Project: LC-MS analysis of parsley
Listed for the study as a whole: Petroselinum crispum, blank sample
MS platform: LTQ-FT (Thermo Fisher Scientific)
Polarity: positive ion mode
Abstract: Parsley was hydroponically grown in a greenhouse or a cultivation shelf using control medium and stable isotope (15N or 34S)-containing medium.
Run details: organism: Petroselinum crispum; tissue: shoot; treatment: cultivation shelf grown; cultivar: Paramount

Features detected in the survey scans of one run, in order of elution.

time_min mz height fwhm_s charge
27.10 328.196 2.2e5 19 -
27.10 603.225 1.7e5 15 -
27.10 305.120 1.3e5 23 -
27.10 283.138 5.1e4 15 -
27.16 448.217 1.5e5 19 -
27.16 587.251 3.9e4 19 -
27.16 739.286 2.5e4 11 -
27.22 350.090 8.4e4 19 -
27.28 495.110 1.4e5 25 1
27.28 479.136 4.1e4 18 -
27.28 466.192 3.1e4 25 -
27.35 622.233 1.2e5 22 1
27.35 270.154 9.3e4 38 -
27.35 253.128 9.0e4 38 -
27.35 418.207 7.9e4 38 1
27.35 291.083 4.8e4 35 -
27.35 267.143 3.9e4 23 -
27.35 709.271 3.8e4 22 -
27.35 585.179 3.5e4 14 -
27.35 930.332 3.4e4 22 -
27.35 627.162 3.4e4 23 -
27.35 552.100 2.3e4 14 -
27.40 249.060 7.2e4 19 -
27.40 564.249 6.2e4 19 -
27.40 286.129 4.3e4 18 -
27.40 333.058 3.7e4 19 -
27.40 751.249 2.4e4 14 -
27.45 312.129 1.7e5 19 -
27.45 460.181 6.7e4 24 -
27.45 604.138 6.2e4 15 -
27.45 606.223 4.3e4 15 -
27.45 395.131 4.0e4 15 -
27.45 308.134 3.8e4 18 -
27.45 340.160 3.0e4 17 -
27.52 402.233 7.7e4 24 -
27.52 402.196 7.5e4 23 -
27.52 588.146 5.5e4 20 -
27.52 325.113 3.4e4 23 -
27.52 302.045 3.0e4 20 -
27.52 374.202 3.0e4 19 -
27.59 330.998 5.6e4 25 -
27.68 624.307 7.6e4 31 -
27.68 298.186 6.2e4 36 -
27.68 488.161 4.9e4 18 -
27.68 425.093 3.2e4 20 -
27.73 471.132 3.0e4 18 -
27.78 527.105 1.0e5 48 1
27.78 1116.380 7.7e4 22 -
27.78 615.170 6.5e4 48 -
27.78 385.170 3.3e4 58 -
27.82 619.245 2.0e5 18 -
27.82 709.314 1.6e5 18 1
27.82 265.092 1.3e5 18 -
27.82 427.145 8.4e4 18 -
27.82 841.353 7.7e4 18 -
27.82 880.249 7.5e4 15 -
27.82 1090.926 4.3e4 10 -
27.82 1120.621 2.9e4 36 -
27.82 504.226 2.6e4 10 -
27.82 518.215 2.4e4 62 -
27.86 457.155 5.6e4 12 -
27.86 811.307 5.5e4 12 -
27.86 543.150 3.7e4 40 -
27.86 399.186 3.5e4 32 -
27.91 622.235 1.0e5 16 1
27.91 828.331 8.8e4 18 -
27.91 495.111 6.5e4 16 -
27.91 687.209 4.8e4 22 -
27.91 460.181 4.6e4 13 -
27.91 589.197 3.2e4 33 -
27.91 278.123 2.7e4 18 -
27.98 402.233 1.2e5 15 -
27.98 432.206 5.4e4 19 -
27.98 453.138 4.1e4 15 -
28.04 320.133 3.8e4 23 -
28.15 455.082 2.9e4 21 -
28.15 807.296 2.4e4 28 -
28.21 1080.492 1.8e5 14 1
28.21 1090.426 1.7e5 11 2
28.21 751.286 1.5e5 11 -
28.21 517.212 1.1e5 15 -
28.21 259.081 1.0e5 15 -
28.21 898.366 9.7e4 11 2
28.21 858.379 9.2e4 11 -
28.21 551.210 8.9e4 14 2
28.21 735.769 8.7e4 21 -
28.21 721.296 8.6e4 14 2
28.21 457.190 8.5e4 17 -
28.21 1087.422 8.5e4 14 1
28.21 1089.915 7.9e4 14 -
28.21 851.296 7.0e4 38 -
28.21 649.255 6.6e4 36 -
28.21 756.350 6.6e4 21 -
28.21 382.119 5.9e4 19 2
28.21 562.954 4.5e4 39 -
28.21 561.195 4.3e4 25 -
28.21 519.213 3.6e4 64 -
28.21 1127.637 3.4e4 50 -
28.21 646.291 3.1e4 31 -
28.21 520.713 3.0e4 21 -
